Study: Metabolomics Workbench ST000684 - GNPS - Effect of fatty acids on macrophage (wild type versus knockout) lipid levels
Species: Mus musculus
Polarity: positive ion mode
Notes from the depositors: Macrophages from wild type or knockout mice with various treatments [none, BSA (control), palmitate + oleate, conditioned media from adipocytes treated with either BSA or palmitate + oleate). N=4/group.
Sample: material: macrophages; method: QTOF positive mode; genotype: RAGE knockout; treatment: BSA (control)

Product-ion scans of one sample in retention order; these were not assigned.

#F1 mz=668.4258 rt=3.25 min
146.9793 = 2
309.2104 = 4
310.2081 = 3
323.2289 = 11
323.3178 = 1
324.2243 = 10
324.3175 = 1
463.3750 = 2
485.3596 = 8
553.4905 = 1
553.5175 = 2
608.3892 = 1
608.5006 = 25
609.3524 = 11
610.4004 = 1
650.4197 = 2
651.3983 = 2
668.4235 = 100

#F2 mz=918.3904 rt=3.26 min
689.2438 = 3
807.3181 = 32
901.3619 = 100
918.3904 = 22

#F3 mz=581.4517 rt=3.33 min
59.0624 = 10
157.1197 = 2
191.1511 = 3
301.1401 = 27
302.1424 = 24
303.1371 = 18
303.1727 = 2
385.8303 = 2
519.2340 = 2
519.2693 = 4
563.3688 = 4
581.4517 = 100

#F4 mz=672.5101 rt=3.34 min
184.0715 = 7
227.1301 = 10
301.1409 = 22
302.1493 = 9
381.2287 = 7
393.2958 = 77
394.3034 = 100
399.2396 = 36
467.3510 = 6
467.3759 = 18
483.3577 = 10
483.3779 = 16
531.3981 = 8
547.0318 = 5
637.4191 = 8
637.4564 = 13
637.4822 = 37
655.4709 = 10

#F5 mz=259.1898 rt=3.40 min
59.0615 = 10
98.9740 = 73
102.0907 = 6
111.0451 = 8
155.9506 = 6
158.0105 = 100
158.9949 = 5
175.1020 = 10
183.1104 = 5
199.0364 = 6
199.0607 = 5
200.1248 = 22
217.1179 = 6
218.0264 = 8
218.0691 = 10
242.1428 = 13
242.2189 = 10
259.1896 = 17

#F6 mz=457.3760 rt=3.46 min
59.0624 = 19
155.0325 = 6
173.0448 = 7
180.9787 = 1
285.1667 = 2
311.1052 = 2
323.2248 = 7
397.0881 = 1
397.2799 = 14
397.2982 = 27
408.3452 = 4
415.2707 = 3
416.2806 = 7
422.3183 = 2
440.2747 = 1
440.3804 = 3
457.3723 = 100

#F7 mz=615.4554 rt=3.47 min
89.0610 = 3
133.0864 = 5
177.1118 = 5
221.1389 = 3
265.1634 = 1
309.1920 = 2
337.1334 = 1
341.3445 = 1
355.7947 = 1
385.3699 = 1
385.3907 = 1
480.8005 = 2
598.4315 = 2
606.9420 = 18
607.4409 = 5
607.4617 = 1
608.3874 = 1
615.4540 = 100

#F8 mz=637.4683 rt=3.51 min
89.0604 = 3
133.0845 = 5
177.1118 = 3
221.1355 = 2
243.1519 = 1
265.1661 = 1
297.3181 = 1
353.2129 = 1
385.3594 = 1
502.8203 = 2
517.3251 = 1
577.2943 = 1
577.3388 = 1
628.9543 = 12
629.4526 = 6
629.4922 = 1
635.3702 = 1
637.4675 = 100

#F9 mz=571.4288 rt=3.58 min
89.0603 = 4
133.0855 = 7
177.1103 = 5
199.1254 = 1
221.1390 = 3
265.1624 = 2
309.1950 = 1
341.3415 = 2
353.2217 = 2
385.3648 = 1
413.2654 = 3
428.2625 = 3
436.7761 = 3
547.3354 = 1
554.4030 = 2
562.9170 = 25
563.4171 = 7
571.4283 = 100

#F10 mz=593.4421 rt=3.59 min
87.0446 = 1
89.0610 = 3
133.0854 = 6
177.1118 = 4
199.1297 = 1
221.1377 = 2
265.1620 = 1
341.3387 = 2
450.2756 = 2
458.7911 = 1
540.9067 = 1
561.4598 = 1
575.5020 = 1
584.9266 = 18
585.4362 = 7
591.3738 = 1
591.5438 = 2
593.4413 = 100

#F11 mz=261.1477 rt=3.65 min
54.9849 = 3
98.9749 = 100
99.9809 = 31
140.0013 = 13
158.9958 = 25
159.0262 = 17
160.0006 = 20
160.0258 = 14
160.0433 = 8
200.0241 = 6
201.0224 = 9
201.0643 = 25
219.0840 = 13
226.1787 = 13
261.1475 = 12

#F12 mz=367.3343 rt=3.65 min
81.0736 = 3
88.1123 = 100
89.0753 = 2
89.1153 = 31
123.1159 = 3
133.0991 = 2
145.0987 = 6
149.0249 = 2
159.1144 = 4
171.1217 = 3
280.1583 = 3
301.1396 = 2
307.1105 = 3
322.3045 = 4
322.3198 = 6
367.3357 = 83

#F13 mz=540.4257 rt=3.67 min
165.0917 = 11
189.0903 = 4
191.1046 = 27
207.1011 = 9
209.1167 = 4
211.0959 = 6
217.0861 = 4
235.0942 = 10
253.1070 = 34
271.1171 = 5
461.4018 = 3
496.2975 = 3
499.2967 = 7
505.3950 = 4
522.4006 = 3
522.4204 = 3
523.3998 = 63
540.4288 = 100

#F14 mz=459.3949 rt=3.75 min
59.0620 = 87
69.0454 = 54
88.1108 = 3
121.0983 = 4
171.1184 = 9
241.1884 = 6
253.2814 = 14
287.2254 = 12
301.1404 = 100
310.9788 = 13
376.2404 = 4
381.3126 = 7
399.3028 = 32
399.3442 = 36
401.3572 = 34
424.3356 = 15
442.3409 = 30
442.3623 = 58

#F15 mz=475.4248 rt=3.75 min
59.0620 = 1
123.1192 = 2
250.0627 = 1
251.0443 = 3
295.1927 = 2
306.1294 = 1
307.1001 = 1
307.1217 = 2
336.2848 = 3
363.1742 = 5
363.2118 = 1
402.3390 = 12
402.3867 = 1
415.2834 = 4
419.2444 = 3
426.3645 = 1
440.3602 = 2
475.4261 = 100

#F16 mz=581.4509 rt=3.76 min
59.0626 = 12
191.1529 = 7
301.1402 = 35
302.1407 = 21
302.1615 = 2
303.1443 = 20
303.1598 = 15
477.3004 = 1
521.1610 = 3
545.4207 = 5
546.4711 = 3
564.4667 = 3
581.4431 = 100

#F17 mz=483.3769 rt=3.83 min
59.0601 = 4
59.0663 = 4
89.0616 = 8
133.0821 = 7
155.0986 = 4
221.1345 = 4
270.2760 = 40
297.3192 = 4
340.2086 = 12
397.3091 = 5
415.2997 = 5
423.2966 = 5
442.3270 = 10
466.3462 = 11
466.3688 = 6
474.8630 = 36
475.3625 = 6
483.3709 = 100

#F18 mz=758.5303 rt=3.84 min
184.0723 = 18
414.2921 = 1
699.4478 = 1
723.5302 = 1
740.5214 = 31
741.5137 = 1
756.1195 = 1
758.5360 = 100

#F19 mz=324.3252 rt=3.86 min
57.0752 = 1
59.0533 = 1
86.0988 = 2
88.1080 = 1
139.0428 = 1
149.0228 = 21
156.1326 = 1
198.1205 = 1
205.0851 = 8
223.1009 = 1
242.2510 = 1
264.1780 = 1
265.1592 = 1
279.1531 = 14
282.1853 = 2
289.1722 = 1
307.2113 = 1
324.3270 = 100

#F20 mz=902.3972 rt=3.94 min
649.2103 = 4
689.2416 = 5
767.2877 = 11
807.3195 = 9
885.3652 = 100
886.3682 = 13
902.3922 = 11

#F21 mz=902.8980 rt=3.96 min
649.2110 = 3
650.2142 = 3
689.2411 = 4
690.2455 = 4
767.2887 = 8
768.2925 = 10
807.3210 = 6
808.3235 = 8
885.3658 = 73
886.3688 = 100
887.3687 = 6
902.8974 = 4

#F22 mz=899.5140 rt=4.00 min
184.0700 = 5
353.2707 = 3
639.4845 = 9
701.4340 = 4
812.5292 = 4
841.5949 = 5
863.5673 = 5
881.5753 = 5
885.3532 = 12
890.3850 = 6
891.3217 = 6
891.3817 = 100
891.5015 = 6
892.3487 = 9
892.3764 = 19
892.4171 = 3
899.5167 = 37

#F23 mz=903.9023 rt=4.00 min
690.2461 = 2
768.2930 = 7
769.2968 = 7
808.3235 = 5
809.3268 = 6
885.3675 = 10
886.3698 = 57
887.3719 = 100
888.3742 = 8
903.8986 = 3

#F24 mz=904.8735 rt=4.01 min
767.2871 = 2
768.2930 = 2
769.2953 = 5
770.2975 = 4
809.3287 = 4
810.3328 = 4
885.3691 = 29
886.3711 = 11
887.3756 = 47
888.3774 = 100
889.3779 = 3
902.3881 = 2
904.8715 = 8

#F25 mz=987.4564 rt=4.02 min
102.1276 = 8
768.2958 = 5
808.3271 = 4
885.3643 = 15
886.3715 = 100

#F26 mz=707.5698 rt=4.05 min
184.0729 = 4
268.2647 = 2
429.2455 = 2
524.5052 = 15
548.4759 = 2
566.4717 = 1
566.4971 = 1
648.4984 = 10
672.5024 = 1
690.4894 = 1
707.5699 = 100

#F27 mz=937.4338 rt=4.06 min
689.2407 = 2
767.2833 = 4
807.3302 = 3
885.3613 = 100
886.3737 = 25
902.3974 = 12
903.4056 = 3
937.4292 = 3

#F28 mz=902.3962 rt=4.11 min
649.2118 = 4
689.2431 = 5
767.2893 = 12
807.3213 = 9
885.3666 = 100
886.3677 = 6
902.3934 = 12

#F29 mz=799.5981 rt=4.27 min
149.0216 = 1
184.0721 = 4
256.2626 = 2
279.1575 = 1
391.2841 = 4
392.2882 = 4
616.5306 = 12
740.5226 = 14
781.5546 = 4
799.5942 = 100

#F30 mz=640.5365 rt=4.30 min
59.0653 = 2
133.0853 = 2
250.1559 = 2
250.1771 = 9
250.1964 = 3
301.1405 = 4
302.1373 = 3
303.1400 = 4
341.3448 = 2
413.2806 = 4
525.4833 = 7
555.2567 = 2
582.4538 = 2
605.4850 = 2
622.6541 = 2
623.4982 = 8
623.5181 = 2
640.5283 = 100

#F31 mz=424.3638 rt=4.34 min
59.0649 = 4
84.0826 = 2
85.1007 = 2
89.0600 = 7
133.0846 = 16
177.1134 = 6
210.1465 = 5
239.1486 = 56
254.1557 = 6
323.2197 = 11
354.1434 = 4
364.3246 = 1
392.3609 = 1
406.3579 = 17
406.3916 = 2
407.2912 = 8
407.3396 = 61
424.3666 = 100

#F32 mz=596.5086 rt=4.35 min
59.0640 = 3
73.0644 = 1
89.0575 = 3
117.0865 = 2
133.0886 = 2
191.1041 = 2
253.1049 = 2
317.1191 = 2
318.1115 = 3
341.3393 = 2
514.3465 = 1
547.4503 = 6
561.4689 = 15
578.4830 = 5
578.5134 = 1
579.4726 = 18
579.5103 = 1
596.5071 = 100

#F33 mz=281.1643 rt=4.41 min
121.0292 = 3
122.0331 = 3
123.0316 = 6
149.0227 = 57
150.0254 = 59
151.0274 = 100
205.0810 = 4
206.0862 = 9
207.0916 = 18
281.1638 = 28

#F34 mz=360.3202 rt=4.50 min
57.0731 = 1
71.0853 = 1
83.0865 = 1
85.1008 = 1
105.0333 = 4
163.0749 = 24
239.2358 = 18
256.2627 = 40
301.1415 = 5
316.2819 = 7
343.1500 = 6
343.2831 = 1
360.3212 = 100

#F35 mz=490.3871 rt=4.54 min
88.1141 = 3
100.1117 = 28
149.0278 = 2
201.1537 = 3
212.1395 = 3
305.1328 = 2
318.0991 = 2
361.2010 = 8
412.3659 = 2
417.2542 = 2
417.3652 = 2
432.2326 = 2
455.3233 = 2
455.3409 = 3
473.2981 = 5
473.3240 = 10
473.3474 = 12
490.3890 = 100

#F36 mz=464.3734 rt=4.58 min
74.0971 = 25
89.0591 = 4
133.0850 = 4
166.9799 = 2
171.1361 = 3
179.9974 = 3
180.9962 = 5
195.1220 = 7
249.0610 = 3
417.3156 = 2
423.3235 = 71
429.2523 = 76
431.0888 = 5
447.0983 = 2
447.3368 = 2
447.4038 = 100
464.3732 = 53

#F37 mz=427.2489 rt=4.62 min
59.0668 = 3
105.0279 = 4
164.9850 = 10
178.9993 = 15
180.9705 = 2
185.1276 = 2
185.1343 = 1
192.9732 = 2
194.9915 = 4
247.0650 = 11
261.0806 = 2
367.2127 = 4
383.1797 = 4
392.3583 = 2
409.3620 = 8
410.3678 = 1
410.4124 = 4
427.2519 = 100

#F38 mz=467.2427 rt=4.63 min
121.0970 = 1
153.1244 = 1
287.1334 = 1
391.2813 = 2
407.3598 = 2
417.3220 = 2
435.3649 = 4
449.4016 = 1
449.4225 = 2
450.3895 = 1
465.7345 = 2
467.2442 = 100

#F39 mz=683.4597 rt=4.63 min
59.0626 = 42
146.9776 = 7
293.2016 = 6
293.2270 = 10
301.1413 = 18
301.1553 = 8
404.3444 = 11
405.3358 = 15
413.2689 = 17
500.4283 = 12
500.4509 = 46
542.4457 = 17
563.2911 = 4
623.4259 = 9
624.4300 = 100
665.4652 = 5
666.4760 = 46

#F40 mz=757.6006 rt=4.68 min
59.0638 = 1
184.0734 = 1
479.3805 = 1
503.4448 = 1
569.4081 = 1
572.4743 = 1
574.5312 = 18
577.3640 = 1
598.4938 = 1
616.4927 = 3
698.5291 = 16
714.5028 = 1
721.5106 = 1
739.4557 = 1
739.5139 = 4
739.5517 = 1
755.1979 = 2
757.6009 = 100

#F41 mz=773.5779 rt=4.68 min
256.2621 = 1
568.5302 = 1
590.5099 = 22
714.5034 = 24
773.5756 = 100

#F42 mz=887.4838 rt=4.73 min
385.2741 = 83
386.2763 = 83
387.2892 = 100
388.2928 = 98
698.5212 = 6
834.5151 = 3
852.5201 = 19
870.5355 = 74
887.4738 = 8

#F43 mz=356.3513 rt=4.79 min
57.0716 = 1
71.0834 = 1
100.1137 = 5
118.1203 = 1
149.1333 = 1
196.0864 = 1
227.1212 = 1
238.1446 = 1
253.1488 = 2
283.2634 = 27
304.3182 = 2
321.2445 = 1
321.3158 = 3
322.3139 = 3
338.3443 = 31
339.3441 = 22
356.3524 = 100

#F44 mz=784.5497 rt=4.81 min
184.0731 = 8
339.2876 = 2
357.2970 = 1
366.3189 = 2
384.3375 = 1
403.2761 = 1
421.2881 = 1
506.4790 = 1
599.5164 = 2
601.5146 = 2
625.5103 = 6
643.5318 = 20
723.4814 = 1
725.4794 = 1
726.5045 = 15
766.5204 = 2
766.5667 = 17
784.5550 = 100

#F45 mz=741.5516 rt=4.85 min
184.0720 = 5
195.0007 = 1
351.3377 = 1
359.2525 = 1
360.2610 = 1
361.2686 = 1
558.4863 = 9
569.4549 = 1
582.4900 = 1
600.5009 = 1
626.5155 = 1
682.3911 = 1
682.4719 = 12
706.5107 = 1
723.5162 = 14
724.5215 = 1
724.5647 = 1
741.5417 = 100

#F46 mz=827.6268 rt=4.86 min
184.0722 = 3
256.2622 = 3
387.2882 = 1
644.5610 = 14
768.5531 = 17
809.5882 = 4
824.9860 = 1
827.6251 = 100

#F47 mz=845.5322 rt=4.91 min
184.0760 = 3
203.1757 = 2
361.2742 = 20
363.2914 = 17
385.2779 = 13
387.2892 = 33
413.2679 = 2
458.2545 = 2
509.2247 = 2
585.4787 = 2
662.4829 = 2
662.5046 = 2
662.5399 = 2
673.5152 = 3
786.4920 = 3
787.5541 = 3
827.5167 = 6
845.5366 = 100

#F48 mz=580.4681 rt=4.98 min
59.0627 = 5
301.1401 = 32
302.1446 = 31
399.3230 = 1
545.4883 = 1
563.4915 = 3
563.5212 = 1
580.4670 = 100

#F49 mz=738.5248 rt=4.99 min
184.0734 = 5
185.0751 = 1
285.2426 = 5
311.2574 = 29
313.2737 = 32
339.2867 = 6
375.2558 = 4
549.4872 = 3
597.4908 = 7
597.5732 = 1
623.4992 = 1
656.4570 = 1
678.4688 = 1
685.4879 = 1
703.4947 = 5
703.5516 = 1
721.4995 = 18
738.5161 = 100

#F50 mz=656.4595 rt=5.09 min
104.1105 = 6
155.1054 = 7
266.1767 = 16
309.0469 = 8
355.2075 = 8
378.3199 = 80
383.2381 = 39
413.2695 = 9
467.3737 = 48
481.3945 = 6
509.4201 = 9
591.3868 = 7
597.3865 = 100
621.3983 = 7
621.4282 = 7
621.4932 = 10
639.4146 = 6
639.5007 = 17

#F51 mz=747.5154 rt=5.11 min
184.0717 = 5
311.2582 = 67
313.2706 = 17
337.2738 = 13
339.2886 = 75
561.4938 = 2
562.4908 = 7
575.5022 = 7
678.4958 = 2
711.5002 = 2
729.5018 = 8
747.5225 = 100

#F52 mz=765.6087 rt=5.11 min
184.0724 = 19
311.2566 = 55
312.2605 = 54
313.2736 = 17
314.2760 = 14
337.2724 = 15
338.2762 = 16
339.2875 = 60
340.2905 = 69
576.5014 = 6
582.5434 = 4
678.5062 = 100
706.5397 = 6
712.4984 = 4
730.5074 = 14
747.5104 = 4
748.5192 = 58
765.6019 = 44

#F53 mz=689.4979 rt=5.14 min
146.9812 = 4
151.0231 = 4
184.0712 = 44
185.0741 = 4
281.1659 = 3
392.2860 = 4
393.2935 = 5
503.3069 = 4
517.4085 = 10
517.4263 = 11
517.4506 = 4
518.4374 = 3
519.4934 = 4
641.4158 = 19
642.4183 = 3
654.4764 = 4
678.5092 = 100
679.5141 = 13

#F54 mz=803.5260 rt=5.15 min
184.0734 = 7
185.0724 = 1
265.2493 = 1
312.2549 = 1
339.2886 = 22
385.2721 = 12
413.2639 = 34
618.5418 = 1
716.5171 = 2
785.5000 = 3
785.5370 = 1
785.5871 = 7
786.5668 = 1
803.5332 = 100

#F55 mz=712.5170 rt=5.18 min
184.0723 = 14
523.4724 = 100
695.4843 = 9
712.5254 = 70

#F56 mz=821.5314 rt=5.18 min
184.0714 = 3
339.2893 = 99
385.2737 = 56
638.4877 = 2
649.5261 = 3
762.4680 = 2
803.5062 = 2
803.5324 = 3
821.5378 = 100

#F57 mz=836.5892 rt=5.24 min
184.0722 = 13
576.5055 = 5
651.5316 = 5
778.5376 = 100
818.6059 = 3
836.5905 = 54

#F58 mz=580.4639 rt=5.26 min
59.0617 = 6
301.1406 = 100
302.1457 = 93
399.3231 = 8
545.4137 = 5
545.4873 = 11
562.4726 = 6
563.4624 = 4
580.4724 = 67

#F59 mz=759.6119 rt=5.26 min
184.0714 = 24
574.4941 = 12
618.5203 = 5
701.5584 = 100
741.5372 = 3

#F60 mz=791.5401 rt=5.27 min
184.0738 = 12
311.2562 = 2
337.2727 = 85
338.2764 = 88
339.2892 = 100
340.2913 = 96
365.3059 = 2
366.3032 = 3
602.5237 = 11
606.5610 = 3
704.5208 = 91
738.5171 = 4
756.5333 = 20
773.5254 = 3
774.5336 = 88
